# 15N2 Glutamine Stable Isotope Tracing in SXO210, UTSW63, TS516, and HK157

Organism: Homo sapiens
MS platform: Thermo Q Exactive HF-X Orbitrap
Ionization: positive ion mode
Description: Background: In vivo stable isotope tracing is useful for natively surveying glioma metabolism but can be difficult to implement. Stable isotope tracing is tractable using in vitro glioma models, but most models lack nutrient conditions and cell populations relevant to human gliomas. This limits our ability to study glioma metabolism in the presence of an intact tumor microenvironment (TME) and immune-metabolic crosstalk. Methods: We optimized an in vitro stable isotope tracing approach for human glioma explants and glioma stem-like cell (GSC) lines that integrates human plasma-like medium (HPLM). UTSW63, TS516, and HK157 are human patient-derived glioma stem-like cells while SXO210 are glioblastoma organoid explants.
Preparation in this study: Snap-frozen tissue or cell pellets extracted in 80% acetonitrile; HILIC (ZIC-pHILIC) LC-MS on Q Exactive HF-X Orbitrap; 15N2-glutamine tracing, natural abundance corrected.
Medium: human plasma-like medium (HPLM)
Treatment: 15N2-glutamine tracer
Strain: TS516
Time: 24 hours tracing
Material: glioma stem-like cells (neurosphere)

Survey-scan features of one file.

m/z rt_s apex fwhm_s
252.048 505 7.8e4 5
157.080 505 7.2e4 30
172.000 505 6.8e4 5
476.158 505 6.4e4 5
376.991 505 6.4e4 6
530.026 505 5.2e4 6
186.123 505 4.9e4 27
549.050 505 4.0e4 6
431.071 505 3.9e4 8
84.063 505 3.8e4 22
105.042 505 3.5e4 16
112.075 505 2.5e4 24
199.990 507 3.0e5 9
314.073 507 1.1e5 7
231.096 507 1.0e5 13
508.044 507 1.0e5 7
298.100 507 9.6e4 8
527.068 507 5.7e4 7
330.045 507 5.5e4 6
546.000 507 5.4e4 8
524.017 507 4.5e4 6
255.956 507 3.7e4 7
390.080 507 3.1e4 12
125.107 507 2.8e4 10
514.109 507 2.5e4 9
464.081 508 1.5e5 7
276.118 509 3.3e5 8
159.087 509 1.3e5 9
94.929 509 1.3e5 14
181.028 509 1.2e5 55
398.849 509 4.4e4 9
260.906 509 4.0e4 15
118.068 509 3.8e4 28
304.099 509 3.8e4 7
382.875 509 3.5e4 10
156.113 509 3.1e4 9
368.999 510 3.5e5 9
375.007 510 2.7e5 8
372.070 510 2.4e5 9
390.981 510 2.0e5 7
285.118 510 8.6e4 9
661.080 510 7.8e4 9
287.054 510 7.3e4 8
112.895 510 7.0e4 9
338.882 510 6.9e4 13
346.018 510 6.2e4 13
412.963 510 5.9e4 7
349.054 510 5.7e4 8
282.117 510 5.5e4 9
683.061 510 5.4e4 7
246.155 510 4.9e4 12
292.969 510 4.3e4 7
727.024 510 4.1e4 6
276.995 510 3.9e4 7
375.936 510 3.8e4 15
328.080 510 3.7e4 10
111.091 510 3.6e4 13
242.062 510 3.1e4 6
129.102 510 2.9e4 13
660.107 510 2.7e4 9
289.161 510 2.6e4 11
419.314 510 2.5e4 12
205.081 511 3.9e5 7
217.081 511 1.1e5 8
310.111 511 6.6e4 8
396.989 511 6.0e4 7
335.036 511 5.5e4 7
337.048 511 4.9e4 13
305.016 511 4.9e4 6
294.876 511 4.2e4 8
349.006 511 4.1e4 11
176.875 511 3.9e4 7
406.954 511 3.6e4 9
310.070 511 2.8e4 6
128.953 512 3.5e5 12
160.901 512 2.2e5 13
104.109 512 1.2e5 20
96.921 512 1.1e5 12
80.948 512 1.1e5 8
104.109 512 1.0e5 8
304.898 512 8.3e4 9
320.872 512 7.9e4 7
322.908 512 6.2e4 11
82.945 512 5.0e4 7
292.101 512 5.0e4 8
104.114 512 4.2e4 8
244.932 512 4.2e4 13
81.033 512 4.0e4 9
184.919 512 3.6e4 8
293.083 512 3.0e4 8
337.886 512 2.7e4 8
315.066 514 1.4e5 13
104.104 514 8.5e4 5
262.150 514 5.8e4 16
97.076 514 4.0e4 30
237.013 514 3.5e4 7
278.902 514 2.8e4 7
239.063 514 2.7e4 9
368.000 514 2.6e4 7
228.195 514 2.6e4 6
234.034 515 5.7e4 8
250.008 515 5.3e4 6
172.060 515 4.0e4 7
93.021 515 3.6e4 32
516.025 515 3.5e4 15
282.034 516 5.9e4 8
531.999 516 2.9e4 7
373.097 516 2.8e4 17
271.031 516 2.6e4 9
228.026 517 3.7e5 7
223.945 517 1.8e5 12
468.965 517 9.5e4 7
271.102 517 9.4e4 10
241.030 517 9.3e4 7
263.966 517 9.0e4 12
143.029 517 6.5e4 10
490.947 517 6.0e4 6
363.968 517 5.2e4 10
203.962 517 4.3e4 8
261.155 517 4.1e4 5
484.940 517 3.8e4 6
219.097 517 3.7e4 7
446.984 517 3.3e4 6
450.955 517 3.3e4 6
118.065 517 3.3e4 8
527.963 517 2.6e4 7
159.112 517 2.4e4 8
383.913 517 2.4e4 7
367.939 517 2.3e4 7
179.981 518 3.7e5 10
283.044 518 2.8e5 8
305.026 518 2.4e5 8
207.971 518 1.8e5 10
472.062 518 1.7e5 12
327.008 518 1.7e5 8
364.993 518 1.4e5 8
220.003 518 1.3e5 13
217.937 518 1.2e5 9
348.990 518 1.1e5 8
205.034 518 1.0e5 8
343.011 518 1.0e5 9
260.052 518 9.1e4 7
494.043 518 8.0e4 12
345.958 518 7.8e4 8
239.919 518 6.5e4 13
386.974 518 6.0e4 6
380.937 518 5.6e4 5
339.948 518 5.4e4 12
466.018 518 4.0e4 6
509.981 518 3.6e4 7
488.000 518 3.4e4 6
299.120 519 1.3e5 8
241.984 519 1.2e5 15
364.964 519 1.2e5 8
257.958 519 6.6e4 14
124.937 519 6.0e4 8
84.081 519 5.0e4 26
259.128 519 5.0e4 14
506.921 519 4.2e4 6
88.112 519 3.7e4 23
499.056 519 2.9e4 7
120.966 521 1.7e5 10
315.093 521 1.2e5 8
342.982 521 9.3e4 8
142.029 521 7.4e4 8
279.940 521 6.3e4 10
379.941 521 5.3e4 9
239.069 522 2.2e5 9
384.113 522 1.3e5 9
252.047 522 8.2e4 14
302.018 522 6.2e4 14
487.027 522 5.5e4 7
142.022 522 4.4e4 5
599.092 522 4.0e4 8
509.008 522 4.0e4 7
422.125 522 3.4e4 8
263.938 522 3.3e4 7
82.052 522 3.1e4 19
85.076 522 2.5e4 22
346.008 523 3.3e5 10
298.095 523 1.7e5 14
261.050 523 6.8e4 10
502.036 523 6.4e4 9
224.841 523 5.4e4 9
218.124 523 5.3e4 7
452.015 523 4.6e4 10
251.030 523 4.3e4 5
109.076 523 4.0e4 33
405.946 523 4.0e4 7
262.110 523 3.8e4 17
422.957 523 3.7e4 8
312.177 523 3.2e4 6
98.919 523 2.6e4 19
390.011 524 7.7e4 13
367.990 524 7.1e4 8
307.025 524 6.1e4 12
290.144 524 6.1e4 3
518.010 524 4.4e4 14
259.091 524 3.5e4 6
146.081 524 3.3e4 27
